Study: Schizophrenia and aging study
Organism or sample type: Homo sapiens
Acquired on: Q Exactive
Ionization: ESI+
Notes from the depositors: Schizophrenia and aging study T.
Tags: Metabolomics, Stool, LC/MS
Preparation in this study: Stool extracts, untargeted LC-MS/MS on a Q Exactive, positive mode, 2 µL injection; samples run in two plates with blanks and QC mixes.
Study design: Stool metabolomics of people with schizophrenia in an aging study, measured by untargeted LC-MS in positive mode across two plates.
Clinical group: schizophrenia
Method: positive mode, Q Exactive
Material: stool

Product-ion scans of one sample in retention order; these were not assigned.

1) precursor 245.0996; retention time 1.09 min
{"peak_list": [[54.941,52],[59.061,51],[83.957,53],[92.910,51],[95.072,52],[98.984,93],[100.076,66],[107.086,54],[112.076,62],[124.087,161],[201.102,70],[203.107,59],[228.102,98],[245.100,999]]}

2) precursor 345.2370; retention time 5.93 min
{"peak_list": [[67.055,6],[69.070,5],[81.070,10],[95.085,9],[109.101,6],[119.086,7],[120.045,6],[121.101,8],[198.071,10],[198.080,7],[199.075,13],[345.237,999]]}
